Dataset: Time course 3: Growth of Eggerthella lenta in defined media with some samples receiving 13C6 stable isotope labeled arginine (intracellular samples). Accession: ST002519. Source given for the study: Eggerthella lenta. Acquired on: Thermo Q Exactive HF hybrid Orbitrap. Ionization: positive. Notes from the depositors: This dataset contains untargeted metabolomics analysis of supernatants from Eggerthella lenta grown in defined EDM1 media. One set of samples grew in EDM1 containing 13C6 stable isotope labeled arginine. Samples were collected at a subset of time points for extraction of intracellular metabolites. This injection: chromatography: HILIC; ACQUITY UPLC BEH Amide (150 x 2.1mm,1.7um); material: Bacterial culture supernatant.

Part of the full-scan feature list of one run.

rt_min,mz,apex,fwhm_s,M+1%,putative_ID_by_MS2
1.67,141.9587,3.8e7,3,-,
1.67,158.0272,7.0e6,14,-,
1.67,113.9638,4.2e6,10,-,
1.67,75.0999,1.5e6,10,-,
1.68,97.9689,8.5e6,3,-,
1.72,141.9587,3.7e7,4,-,
1.72,144.9823,1.7e7,4,-,
1.72,146.9805,7.9e6,17,-,
1.72,113.9638,4.0e6,15,-,
1.72,239.1493,6.8e5,8,10,
1.72,256.1759,3.4e5,6,-,
1.75,74.0965,3.1e7,11,-,
1.77,300.2020,1.3e6,6,13,
1.77,139.0504,6.2e5,4,-,
1.77,121.0398,4.1e5,4,-,
1.77,283.1753,3.3e5,6,-,
1.81,75.0999,1.4e6,4,-,
1.82,141.9587,3.5e7,4,-,
1.82,144.9823,1.7e7,9,-,
1.82,158.0272,6.5e6,15,-,
1.82,103.9557,1.9e6,15,-,
1.82,214.1088,3.3e5,10,-,
1.86,214.0704,3.8e5,9,-,
1.88,141.9588,3.4e7,3,-,
1.88,75.0999,1.4e6,8,-,
1.88,98.0965,1.2e6,6,-,
1.88,98.5121,1.2e6,9,-,
1.91,74.0965,3.0e7,7,-,
1.92,141.9588,3.1e7,5,-,
2.00,74.0965,2.6e7,2,5,
2.04,113.9638,3.2e6,7,-,
2.05,144.9823,1.5e7,11,-,
2.05,146.9805,6.6e6,11,-,
2.07,158.0272,6.5e6,6,-,
2.08,98.0965,9.8e5,6,-,
2.08,299.9129,4.2e5,10,-,
2.09,74.0965,2.6e7,7,-,
2.09,199.9755,1.2e6,8,4,
2.10,141.9587,3.0e7,6,-,
2.11,113.9638,3.2e6,11,-,
2.11,98.5121,1.1e6,10,-,
2.11,86.0965,9.2e5,14,-,
2.11,304.2848,7.1e5,20,-,
2.12,97.9689,6.9e6,18,-,
2.12,103.9557,1.5e6,16,-,
2.12,72.0809,1.1e6,15,-,
2.12,87.0918,7.8e5,44,-,
2.13,74.0965,2.4e7,6,5,
2.15,118.0654,3.6e6,5,-,
2.21,74.0966,1.8e7,2,6,
2.22,208.1810,5.0e5,76,-,
2.23,141.9587,3.0e7,4,-,
2.23,74.0965,2.5e7,17,4,
2.23,144.9823,1.5e7,23,-,
2.23,146.9805,6.3e6,23,-,
2.23,100.0758,2.8e6,35,-,
2.23,88.0758,1.2e6,24,-,C4H10NO+
2.23,98.5121,1.2e6,10,-,
2.26,158.0272,6.8e6,7,-,
2.28,87.0918,8.3e5,11,-,
2.31,75.0998,1.0e6,2,-,
2.32,141.9587,2.8e7,4,-,
2.32,214.1089,3.9e5,7,-,
2.32,98.5122,9.5e5,4,-,
2.34,113.9638,3.0e6,18,-,
2.35,141.9588,2.8e7,6,-,
2.35,97.9689,6.4e6,16,-,
2.35,158.0272,6.1e6,8,-,
2.35,98.5121,1.0e6,6,-,
2.35,75.0999,1.0e6,9,-,
2.35,72.0809,9.9e5,8,-,
2.35,86.0965,9.5e5,10,-,
2.35,288.2900,9.0e5,4,16,
2.43,87.0918,9.3e5,8,-,
2.46,304.2849,1.1e6,5,21,C17H38NO3+
2.47,141.9588,2.6e7,8,-,
2.47,98.5121,9.2e5,11,-,
2.47,130.1592,8.3e5,5,8,
2.50,92.0370,6.2e5,7,-,
2.51,74.0965,2.2e7,8,-,
2.58,97.9689,5.5e6,28,-,
2.58,88.0758,1.2e6,9,-,C4H10NO+
2.58,103.9557,1.2e6,7,2,
2.58,72.0809,9.2e5,29,-,
2.58,87.0918,8.7e5,3,-,
2.59,144.1021,5.1e5,281,-,
2.60,74.0965,2.1e7,9,5,
2.62,244.2637,1.3e6,5,16,
2.63,288.2899,8.6e5,4,20,
2.69,141.9587,2.5e7,5,-,
2.70,103.9556,1.1e6,6,-,
2.70,98.5121,9.0e5,25,-,
2.71,144.9823,1.1e7,51,-,
2.71,113.9638,2.8e6,9,-,
2.71,88.0758,1.3e6,9,-,C4H10NO+
2.71,86.0965,8.1e5,8,-,
2.71,72.9372,6.0e5,40,-,
2.77,100.0758,2.7e6,47,-,
2.78,158.0272,5.9e6,9,-,
2.78,103.9557,1.1e6,8,4,
2.78,77.0390,6.2e5,64,-,
2.79,87.0918,8.4e5,13,-,
2.80,75.1002,7.4e5,5,-,
2.85,103.9556,9.8e5,4,-,
2.85,86.0965,8.4e5,2,-,
2.86,74.0965,2.0e7,6,5,
2.86,113.9638,2.8e6,10,-,
2.89,75.0998,8.0e5,2,-,
2.92,74.0965,1.9e7,3,-,
2.96,103.9556,9.6e5,5,-,
2.96,88.0758,9.6e5,40,-,C4H10NO+
3.00,158.0272,5.6e6,6,-,
3.00,113.9638,2.5e6,16,-,
3.00,103.9557,9.2e5,6,-,
3.00,87.0918,8.2e5,6,-,
3.02,86.0965,8.2e5,3,-,C5H12N+
3.08,86.0965,8.9e5,6,-,C5H12N+
3.11,75.0999,8.4e5,11,-,
3.15,158.0272,5.5e6,8,-,
3.17,74.0965,1.9e7,2,-,
3.19,141.9587,2.3e7,22,-,
3.19,103.9557,9.7e5,6,4,
3.21,74.0965,1.8e7,6,-,
3.21,113.9638,2.7e6,6,-,
3.21,61.0399,3.8e5,162,-,
3.23,74.0965,1.8e7,3,-,
3.23,100.0758,2.9e6,24,-,
3.23,103.9556,8.6e5,30,-,
3.24,86.0965,8.8e5,14,-,C5H12N+
3.29,158.0271,5.4e6,4,-,
3.29,97.9689,4.8e6,21,-,
3.29,87.0918,8.8e5,24,-,
3.30,75.0999,7.8e5,7,-,
3.37,118.0652,3.7e6,3,1,
3.41,72.0809,7.7e5,10,-,
3.41,214.1089,3.3e5,23,-,
3.42,113.9638,2.5e6,10,-,
3.45,74.0965,1.7e7,2,5,
3.45,72.0809,8.8e5,16,-,
3.48,74.0965,1.8e7,5,4,
3.48,158.0271,6.1e6,12,-,
3.48,113.9638,2.6e6,5,-,
3.55,74.0965,1.7e7,2,5,
3.57,74.0965,1.8e7,4,5,
3.57,97.9689,4.5e6,20,-,
3.57,146.9805,3.3e6,18,-,
3.62,141.9587,2.1e7,7,-,
3.62,158.0272,5.9e6,7,-,
3.62,100.0758,2.7e6,8,-,
3.66,74.0965,1.6e7,13,-,
3.67,141.9587,2.0e7,2,-,
3.70,88.0758,5.6e5,43,-,C4H10NO+
3.71,141.9587,1.9e7,5,-,
3.71,86.0965,8.1e5,8,-,C5H12N+
3.71,75.0999,7.5e5,8,-,
3.75,158.0272,5.6e6,10,-,
3.79,118.1227,7.6e5,8,6,C6H16NO+
3.83,141.9587,1.8e7,3,-,
3.84,118.0653,3.4e6,4,-,
3.85,158.0272,6.0e6,8,-,
3.86,74.0965,1.7e7,6,-,
3.86,72.0809,7.5e5,16,-,
3.87,87.0918,8.2e5,12,-,
3.87,60.0446,5.3e5,142,-,
3.91,97.9689,4.3e6,3,-,
3.91,86.0965,7.3e5,4,-,
3.92,141.9588,1.9e7,5,-,
3.92,144.9823,6.6e6,38,-,
3.96,77.0390,5.8e5,4,-,
3.97,158.0272,6.1e6,3,-,
3.97,86.0965,8.4e5,15,-,C5H12N+
3.97,72.0809,8.0e5,8,-,
3.98,141.9588,2.0e7,5,-,
3.98,74.0965,1.6e7,4,5,
3.98,146.9805,3.0e6,77,-,
3.98,103.9557,6.9e5,88,-,
4.03,87.0918,8.7e5,11,-,
4.05,74.0965,1.5e7,5,-,
4.10,141.9588,2.0e7,5,-,
4.11,74.0965,1.7e7,10,-,
4.12,100.0758,2.6e6,17,-,
4.13,74.0965,1.5e7,2,-,
4.14,158.0272,5.8e6,6,-,
4.20,141.9588,2.4e7,7,-,
4.25,141.9587,2.6e7,2,-,
4.25,199.1887,1.6e6,346,-,
4.27,87.0918,9.7e5,13,-,C4H11N2+
4.28,75.0999,7.2e5,5,-,
4.31,72.9372,6.3e5,9,-,
4.32,158.0272,6.1e6,11,-,
4.32,113.9638,3.1e6,38,-,
4.36,74.0966,1.8e7,3,-,
4.36,88.0758,4.3e5,75,-,
4.36,100.0758,2.7e6,11,-,
4.36,61.0399,3.8e5,83,-,
4.37,141.9587,2.8e7,7,-,
4.37,74.0965,1.8e7,4,-,
4.37,77.0390,6.3e5,24,-,
4.44,141.9587,3.0e7,5,-,
4.44,74.0965,1.8e7,3,4,
